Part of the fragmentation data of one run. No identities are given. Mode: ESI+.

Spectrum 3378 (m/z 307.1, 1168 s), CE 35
+ (below 10%) at m/z 245.1.
++ (10-40%) at m/z 261.1.
+++ (above 40% of base peak) at m/z 289.1.

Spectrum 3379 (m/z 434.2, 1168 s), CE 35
++ (10-40%) at m/z 129.0; 164.1; 165.0; 255.0; 273.0; 274.1; 288.2; 310.0; 380.9; 389.0; 399.1; 417.8.
+++ (above 40% of base peak) at m/z 309.0; 417.0.

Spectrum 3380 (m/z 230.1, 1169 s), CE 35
+ (below 10%) at m/z 84.0; 102.1; 148.1; 209.2; 218.1.
++ (10-40%) at m/z 83.0.
+++ (above 40% of base peak) at m/z 130.0; 212.0.

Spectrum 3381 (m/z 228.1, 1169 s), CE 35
+ (below 10%) at m/z 192.2; 209.2; 211.2.
++ (10-40%) at m/z 187.0; 210.2.
+++ (above 40% of base peak) at m/z 91.0.

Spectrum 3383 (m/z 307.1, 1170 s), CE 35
+ (below 10%) at m/z 245.1; 290.1.
++ (10-40%) at m/z 261.1.
+++ (above 40% of base peak) at m/z 289.1.

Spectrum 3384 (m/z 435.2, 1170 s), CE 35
++ (10-40%) at m/z 129.1; 151.0; 164.0; 274.1; 335.0; 381.1; 416.4; 418.1.
+++ (above 40% of base peak) at m/z 249.0; 273.0; 309.0; 310.1; 399.2; 417.2.

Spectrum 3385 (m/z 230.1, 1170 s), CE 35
+ (below 10%) at m/z 83.9; 102.0; 148.1; 221.0.
++ (10-40%) at m/z 82.9.
+++ (above 40% of base peak) at m/z 130.0; 212.0.

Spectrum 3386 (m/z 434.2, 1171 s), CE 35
+ (below 10%) at m/z 147.1; 272.3; 372.2; 374.4; 388.2; 390.1.
++ (10-40%) at m/z 129.0; 164.0; 254.8; 380.4; 417.1.
+++ (above 40% of base peak) at m/z 273.0; 309.0; 416.5.

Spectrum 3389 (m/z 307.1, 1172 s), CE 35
+ (below 10%) at m/z 175.2; 245.1.
++ (10-40%) at m/z 261.1; 290.1.
+++ (above 40% of base peak) at m/z 289.1.

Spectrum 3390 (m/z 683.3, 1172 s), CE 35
+ (below 10%) at m/z 303.3; 313.3; 321.2; 339.3; 345.1; 512.2; 607.3; 615.2; 629.3; 650.6.
++ (10-40%) at m/z 633.3; 647.4.
+++ (above 40% of base peak) at m/z 651.3; 665.2.

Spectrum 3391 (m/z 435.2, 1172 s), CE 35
++ (10-40%) at m/z 151.0; 199.1; 237.3; 272.9; 381.0; 389.4; 412.9; 416.6; 426.2.
+++ (above 40% of base peak) at m/z 249.0; 309.0; 310.1; 399.2; 417.3.

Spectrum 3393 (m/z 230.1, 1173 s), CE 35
+ (below 10%) at m/z 84.0; 148.2; 189.2; 221.2.
++ (10-40%) at m/z 102.1.
+++ (above 40% of base peak) at m/z 83.0; 130.0; 212.1.

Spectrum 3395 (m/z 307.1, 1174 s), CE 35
+ (below 10%) at m/z 175.2; 203.2; 245.2.
++ (10-40%) at m/z 261.1; 290.1.
+++ (above 40% of base peak) at m/z 289.1.

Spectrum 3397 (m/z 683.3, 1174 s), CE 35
+ (below 10%) at m/z 303.3; 313.2; 321.2; 331.2; 345.1; 363.1; 512.2; 607.2; 615.3; 629.4.
++ (10-40%) at m/z 633.2; 647.2.
+++ (above 40% of base peak) at m/z 651.2; 665.2.

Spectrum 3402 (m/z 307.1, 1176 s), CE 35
+ (below 10%) at m/z 175.1.
++ (10-40%) at m/z 261.1.
+++ (above 40% of base peak) at m/z 289.1.

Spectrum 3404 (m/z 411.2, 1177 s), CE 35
+ (below 10%) at m/z 321.1; 375.2; 402.3.
++ (10-40%) at m/z 201.1; 231.1; 351.3; 353.3; 367.1; 392.6.
+++ (above 40% of base peak) at m/z 203.1; 249.2; 327.3; 355.3; 393.3.

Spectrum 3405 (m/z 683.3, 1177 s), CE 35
+ (below 10%) at m/z 303.3; 313.2; 321.3; 345.2; 363.2; 512.1; 607.5; 615.4; 629.3.
++ (10-40%) at m/z 633.2; 647.1; 664.5.
+++ (above 40% of base peak) at m/z 651.2; 665.2.

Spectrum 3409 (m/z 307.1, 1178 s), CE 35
+ (below 10%) at m/z 175.2.
++ (10-40%) at m/z 261.1.
+++ (above 40% of base peak) at m/z 289.1.

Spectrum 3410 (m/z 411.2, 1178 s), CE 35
+ (below 10%) at m/z 185.2; 231.3; 351.3.
++ (10-40%) at m/z 175.1; 201.1; 291.3; 353.3; 367.2; 402.0.
+++ (above 40% of base peak) at m/z 203.1; 249.2; 327.3; 355.2; 393.3.

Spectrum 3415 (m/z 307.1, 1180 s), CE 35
+ (below 10%) at m/z 175.2.
++ (10-40%) at m/z 261.1.
+++ (above 40% of base peak) at m/z 289.1.

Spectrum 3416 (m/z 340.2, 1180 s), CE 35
+ (below 10%) at m/z 105.0; 127.1.
++ (10-40%) at m/z 231.0; 249.1; 287.0.
+++ (above 40% of base peak) at m/z 304.9.

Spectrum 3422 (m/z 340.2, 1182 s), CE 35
+ (below 10%) at m/z 105.0; 127.1.
++ (10-40%) at m/z 231.0; 248.9; 287.1.
+++ (above 40% of base peak) at m/z 304.9.

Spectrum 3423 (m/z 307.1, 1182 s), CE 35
+ (below 10%) at m/z 175.3.
++ (10-40%) at m/z 261.1.
+++ (above 40% of base peak) at m/z 289.1.

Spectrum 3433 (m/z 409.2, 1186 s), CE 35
+ (below 10%) at m/z 229.1; 319.4; 345.2; 346.3; 349.3; 390.6.
++ (10-40%) at m/z 185.1; 201.0; 247.1; 289.3; 391.3; 393.1.
+++ (above 40% of base peak) at m/z 203.1; 365.2.

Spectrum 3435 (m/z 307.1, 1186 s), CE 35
+ (below 10%) at m/z 175.2; 203.1.
++ (10-40%) at m/z 261.1.
+++ (above 40% of base peak) at m/z 289.1.

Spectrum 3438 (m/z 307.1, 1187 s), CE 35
+ (below 10%) at m/z 175.1; 203.1.
++ (10-40%) at m/z 261.1.
+++ (above 40% of base peak) at m/z 289.1.

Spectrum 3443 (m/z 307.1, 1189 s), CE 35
+ (below 10%) at m/z 175.1; 203.2; 245.2; 262.1.
++ (10-40%) at m/z 261.1; 290.1.
+++ (above 40% of base peak) at m/z 289.1.

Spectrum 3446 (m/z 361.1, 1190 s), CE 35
+ (below 10%) at m/z 317.2; 333.2; 343.2; 347.2.
++ (10-40%) at m/z 142.1; 166.2; 301.3; 329.2.
+++ (above 40% of base peak) at m/z 192.2; 220.1; 305.2.

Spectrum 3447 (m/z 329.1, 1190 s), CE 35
+++ (above 40% of base peak) at m/z 285.2.

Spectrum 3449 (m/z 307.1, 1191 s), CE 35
+ (below 10%) at m/z 175.2; 203.2; 262.2.
++ (10-40%) at m/z 261.1; 290.1.
+++ (above 40% of base peak) at m/z 289.1.

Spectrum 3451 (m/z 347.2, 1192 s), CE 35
+ (below 10%) at m/z 265.1; 329.2.
+++ (above 40% of base peak) at m/z 185.1; 291.2.

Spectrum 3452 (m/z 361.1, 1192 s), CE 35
+ (below 10%) at m/z 333.3; 343.1; 347.2.
++ (10-40%) at m/z 142.1; 166.2; 301.2; 329.2.
+++ (above 40% of base peak) at m/z 192.2; 220.1; 305.2.

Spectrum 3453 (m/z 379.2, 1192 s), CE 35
+ (below 10%) at m/z 129.1; 147.1; 171.1; 189.1; 206.2; 213.1; 217.1; 269.2; 287.1; 323.0; 361.2.
+++ (above 40% of base peak) at m/z 185.0; 305.1.

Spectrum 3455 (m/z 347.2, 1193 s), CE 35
+ (below 10%) at m/z 138.0; 144.1; 186.2; 223.2; 243.1; 292.2; 304.7; 328.9; 330.0.
+++ (above 40% of base peak) at m/z 185.1; 291.2.

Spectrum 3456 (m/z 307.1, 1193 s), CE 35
+ (below 10%) at m/z 175.1.
++ (10-40%) at m/z 261.1.
+++ (above 40% of base peak) at m/z 289.1.

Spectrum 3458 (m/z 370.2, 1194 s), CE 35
+ (below 10%) at m/z 208.2; 219.0; 324.5; 325.1; 352.2.
++ (10-40%) at m/z 107.0; 268.6.
+++ (above 40% of base peak) at m/z 163.0; 269.2.

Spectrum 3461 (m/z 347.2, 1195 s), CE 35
+ (below 10%) at m/z 186.2; 292.3; 329.2.
+++ (above 40% of base peak) at m/z 185.2; 291.2.

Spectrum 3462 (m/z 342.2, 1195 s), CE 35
+ (below 10%) at m/z 162.2; 268.5; 323.5; 324.1.
++ (10-40%) at m/z 107.0; 269.1.
+++ (above 40% of base peak) at m/z 162.9; 324.8.

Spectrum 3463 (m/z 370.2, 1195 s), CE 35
+ (below 10%) at m/z 219.0; 324.5; 325.1; 352.2; 361.0.
++ (10-40%) at m/z 107.1.
+++ (above 40% of base peak) at m/z 163.0; 269.0.

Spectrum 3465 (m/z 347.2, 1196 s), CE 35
+ (below 10%) at m/z 144.1.
++ (10-40%) at m/z 186.2; 292.2.
+++ (above 40% of base peak) at m/z 185.1; 291.2.

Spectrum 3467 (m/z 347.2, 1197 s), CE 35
+ (below 10%) at m/z 186.1; 292.2.
++ (10-40%) at m/z 185.1.
+++ (above 40% of base peak) at m/z 291.2.

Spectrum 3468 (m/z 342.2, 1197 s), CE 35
+ (below 10%) at m/z 162.2.
++ (10-40%) at m/z 107.0.
+++ (above 40% of base peak) at m/z 162.9; 268.9; 324.4; 325.0.

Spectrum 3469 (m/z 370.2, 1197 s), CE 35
+ (below 10%) at m/z 218.9; 325.1; 352.2; 361.4.
++ (10-40%) at m/z 107.0; 162.5; 163.1.
+++ (above 40% of base peak) at m/z 268.9.

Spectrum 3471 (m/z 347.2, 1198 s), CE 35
+ (below 10%) at m/z 186.2.
++ (10-40%) at m/z 292.2.
+++ (above 40% of base peak) at m/z 185.1; 291.2.

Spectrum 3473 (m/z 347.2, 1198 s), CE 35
+ (below 10%) at m/z 329.3.
++ (10-40%) at m/z 292.2.
+++ (above 40% of base peak) at m/z 185.1; 291.2.

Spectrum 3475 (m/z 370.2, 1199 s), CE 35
+ (below 10%) at m/z 162.4; 208.1; 218.8; 249.0; 282.3; 325.0; 351.5; 352.3; 353.5; 361.0.
++ (10-40%) at m/z 107.0.
+++ (above 40% of base peak) at m/z 163.0; 268.9.

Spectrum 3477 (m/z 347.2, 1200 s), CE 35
+ (below 10%) at m/z 186.2; 304.7.
++ (10-40%) at m/z 144.0; 292.2.
+++ (above 40% of base peak) at m/z 185.2; 291.2.

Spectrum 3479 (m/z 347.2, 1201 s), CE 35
+ (below 10%) at m/z 144.0; 186.2; 223.1; 305.1; 328.2; 329.2; 330.3; 337.3.
++ (10-40%) at m/z 292.2.
+++ (above 40% of base peak) at m/z 185.1; 291.2.

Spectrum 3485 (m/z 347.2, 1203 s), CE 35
+ (below 10%) at m/z 186.1; 223.3; 302.2; 304.7; 311.2; 328.2; 330.2; 336.9; 337.8.
++ (10-40%) at m/z 144.1; 292.3; 329.3.
+++ (above 40% of base peak) at m/z 185.1; 291.2.

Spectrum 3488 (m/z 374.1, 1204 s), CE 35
+ (below 10%) at m/z 212.0; 315.3; 355.4.
++ (10-40%) at m/z 177.1; 338.2; 339.1; 356.4.
+++ (above 40% of base peak) at m/z 195.2.

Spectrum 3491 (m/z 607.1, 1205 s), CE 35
++ (10-40%) at m/z 256.2; 431.2.
+++ (above 40% of base peak) at m/z 255.1.

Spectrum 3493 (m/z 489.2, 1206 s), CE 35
+ (below 10%) at m/z 223.2; 309.3.
++ (10-40%) at m/z 241.2.
+++ (above 40% of base peak) at m/z 471.3.

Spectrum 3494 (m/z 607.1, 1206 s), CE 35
+ (below 10%) at m/z 431.1.
++ (10-40%) at m/z 256.2.
+++ (above 40% of base peak) at m/z 255.2.

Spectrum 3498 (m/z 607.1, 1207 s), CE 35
++ (10-40%) at m/z 431.2.
+++ (above 40% of base peak) at m/z 255.1.

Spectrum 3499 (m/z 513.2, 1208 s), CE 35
+ (below 10%) at m/z 245.1; 427.3; 451.3.
++ (10-40%) at m/z 289.3; 495.2.
+++ (above 40% of base peak) at m/z 469.3.

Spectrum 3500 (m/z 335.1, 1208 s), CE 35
+ (below 10%) at m/z 97.0; 141.0; 169.0; 177.1; 233.1.
++ (10-40%) at m/z 187.1; 197.1; 201.2; 243.2; 299.2.
+++ (above 40% of base peak) at m/z 159.1; 215.1; 317.2.

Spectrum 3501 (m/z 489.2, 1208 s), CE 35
+ (below 10%) at m/z 223.3; 309.3.
++ (10-40%) at m/z 241.1.
+++ (above 40% of base peak) at m/z 471.3.

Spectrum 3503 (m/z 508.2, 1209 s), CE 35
+ (below 10%) at m/z 173.2; 225.3; 401.2; 491.2.
++ (10-40%) at m/z 189.1; 249.0; 419.1; 473.1; 489.2.
+++ (above 40% of base peak) at m/z 191.1; 207.2; 437.1; 455.0; 490.2.

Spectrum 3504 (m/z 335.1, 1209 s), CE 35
+ (below 10%) at m/z 96.9; 103.1; 141.0; 169.1; 233.1.
++ (10-40%) at m/z 187.2; 197.2; 201.1; 215.0; 243.1; 299.1.
+++ (above 40% of base peak) at m/z 159.2; 317.2.

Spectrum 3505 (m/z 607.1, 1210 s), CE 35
++ (10-40%) at m/z 431.1.
+++ (above 40% of base peak) at m/z 255.2.

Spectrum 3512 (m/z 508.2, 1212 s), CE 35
++ (10-40%) at m/z 189.1; 225.2; 419.2; 454.6; 462.3; 473.2; 489.5; 491.7; 498.7.
+++ (above 40% of base peak) at m/z 191.2; 207.1; 437.2; 455.2; 490.1.

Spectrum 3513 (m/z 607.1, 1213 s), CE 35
++ (10-40%) at m/z 431.1.
+++ (above 40% of base peak) at m/z 255.1.

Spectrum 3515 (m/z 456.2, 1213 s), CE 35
+ (below 10%) at m/z 207.3; 410.3; 411.3; 437.2; 438.3; 440.3.
++ (10-40%) at m/z 316.3; 429.2; 439.3.
+++ (above 40% of base peak) at m/z 315.3; 428.3.

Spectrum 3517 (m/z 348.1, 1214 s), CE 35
+ (below 10%) at m/z 144.1; 261.0; 330.2.
+++ (above 40% of base peak) at m/z 243.0.

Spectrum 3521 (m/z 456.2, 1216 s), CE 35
+ (below 10%) at m/z 207.1; 295.0; 410.3; 411.3; 412.3; 413.2; 437.3; 438.3; 440.4.
++ (10-40%) at m/z 316.2; 429.3.
+++ (above 40% of base peak) at m/z 315.2; 428.3; 439.3.

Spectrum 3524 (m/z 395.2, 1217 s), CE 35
+ (below 10%) at m/z 245.2; 349.4; 385.6.
++ (10-40%) at m/z 146.1; 238.0; 248.9; 351.2; 359.2; 363.2; 376.5; 378.2; 386.3.
+++ (above 40% of base peak) at m/z 289.1; 377.3.

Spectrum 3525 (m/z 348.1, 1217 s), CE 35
+ (below 10%) at m/z 113.1; 193.3; 260.9; 285.1; 302.1; 312.2; 324.4; 331.4; 337.5; 339.3.
++ (10-40%) at m/z 144.1; 304.7; 330.3.
+++ (above 40% of base peak) at m/z 243.1.

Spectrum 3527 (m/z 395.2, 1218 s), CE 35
+ (below 10%) at m/z 231.1; 245.2; 349.2; 380.3.
++ (10-40%) at m/z 129.0; 238.0; 351.3; 359.1; 363.3; 376.0; 378.3.
+++ (above 40% of base peak) at m/z 249.0; 289.2; 377.1.

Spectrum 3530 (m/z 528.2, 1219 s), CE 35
+++ (above 40% of base peak) at m/z 496.2.

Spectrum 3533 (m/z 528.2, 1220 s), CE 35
++ (10-40%) at m/z 497.2.
+++ (above 40% of base peak) at m/z 496.2.

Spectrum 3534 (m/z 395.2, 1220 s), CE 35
+ (below 10%) at m/z 237.9; 249.0; 376.4; 377.2.
++ (10-40%) at m/z 245.2; 351.2.
+++ (above 40% of base peak) at m/z 289.2.

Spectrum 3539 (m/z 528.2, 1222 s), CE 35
++ (10-40%) at m/z 497.3.
+++ (above 40% of base peak) at m/z 496.2.

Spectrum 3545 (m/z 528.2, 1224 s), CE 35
++ (10-40%) at m/z 497.2.
+++ (above 40% of base peak) at m/z 496.2.

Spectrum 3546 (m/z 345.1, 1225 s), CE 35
+ (below 10%) at m/z 140.1; 204.1; 327.1.
++ (10-40%) at m/z 313.2.
+++ (above 40% of base peak) at m/z 206.1.

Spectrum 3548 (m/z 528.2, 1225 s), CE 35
++ (10-40%) at m/z 497.2.
+++ (above 40% of base peak) at m/z 496.3.

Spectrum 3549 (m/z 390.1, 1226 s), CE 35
+ (below 10%) at m/z 373.2.
++ (10-40%) at m/z 173.1; 215.1; 227.2; 229.1; 233.2; 345.2; 371.3; 372.2; 380.9.
+++ (above 40% of base peak) at m/z 284.1; 319.1; 337.1; 354.8.

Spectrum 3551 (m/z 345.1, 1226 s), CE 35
+ (below 10%) at m/z 140.0; 204.1; 207.2; 327.3.
++ (10-40%) at m/z 313.2.
+++ (above 40% of base peak) at m/z 206.1.

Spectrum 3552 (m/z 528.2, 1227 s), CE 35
+++ (above 40% of base peak) at m/z 496.2.

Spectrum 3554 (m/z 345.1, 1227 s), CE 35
+ (below 10%) at m/z 141.1; 204.2; 205.3; 313.2; 328.3.
++ (10-40%) at m/z 140.1; 314.3.
+++ (above 40% of base peak) at m/z 206.2; 207.1.

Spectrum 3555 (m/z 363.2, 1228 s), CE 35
+ (below 10%) at m/z 187.1; 261.0; 271.0; 309.7; 317.1; 327.3; 335.1; 353.6.
++ (10-40%) at m/z 127.1; 288.9; 331.2.
+++ (above 40% of base peak) at m/z 345.2.

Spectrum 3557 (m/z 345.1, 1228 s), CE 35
+ (below 10%) at m/z 140.1; 204.1; 207.1.
++ (10-40%) at m/z 313.2.
+++ (above 40% of base peak) at m/z 206.1.

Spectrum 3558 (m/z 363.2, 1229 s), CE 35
+ (below 10%) at m/z 187.1; 251.3; 261.1; 271.0; 317.1; 353.7; 354.5.
++ (10-40%) at m/z 127.0; 289.1; 331.1.
+++ (above 40% of base peak) at m/z 345.1.

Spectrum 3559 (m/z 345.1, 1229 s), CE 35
+ (below 10%) at m/z 141.1; 204.1; 205.3; 313.3; 328.2.
++ (10-40%) at m/z 140.1; 314.2.
+++ (above 40% of base peak) at m/z 206.2; 207.1.

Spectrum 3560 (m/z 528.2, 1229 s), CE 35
+++ (above 40% of base peak) at m/z 496.2.

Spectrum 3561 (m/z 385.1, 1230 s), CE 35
+ (below 10%) at m/z 245.2; 309.2; 367.2.
+++ (above 40% of base peak) at m/z 353.2.

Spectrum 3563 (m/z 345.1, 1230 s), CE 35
+ (below 10%) at m/z 140.1; 204.1; 207.1; 327.2.
++ (10-40%) at m/z 313.2.
+++ (above 40% of base peak) at m/z 206.1.

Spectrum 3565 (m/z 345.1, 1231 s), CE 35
+ (below 10%) at m/z 141.1; 204.1; 205.2; 313.2; 328.2.
++ (10-40%) at m/z 140.1; 314.1.
+++ (above 40% of base peak) at m/z 206.2; 207.2.

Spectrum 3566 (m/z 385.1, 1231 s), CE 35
+ (below 10%) at m/z 245.1; 309.2; 367.2.
+++ (above 40% of base peak) at m/z 353.2.

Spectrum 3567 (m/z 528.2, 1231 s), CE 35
+ (below 10%) at m/z 510.2.
+++ (above 40% of base peak) at m/z 496.2.

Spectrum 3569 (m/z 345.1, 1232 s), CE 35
+ (below 10%) at m/z 140.1; 204.1; 207.1; 327.2.
++ (10-40%) at m/z 313.2.
+++ (above 40% of base peak) at m/z 206.1.

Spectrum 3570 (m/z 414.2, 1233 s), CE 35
+ (below 10%) at m/z 252.2; 301.2; 340.3; 396.2; 396.9.
++ (10-40%) at m/z 323.1; 341.0.
+++ (above 40% of base peak) at m/z 379.1.

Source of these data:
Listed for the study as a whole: Medicago truncatula, blank sample
Mass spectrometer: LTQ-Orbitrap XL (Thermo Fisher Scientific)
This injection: tissue: shoot; organism: Medicago truncatula; treatment: 34S-labeled
Project: Medicago truncatula shoot metabolite analysis using stable isotopes
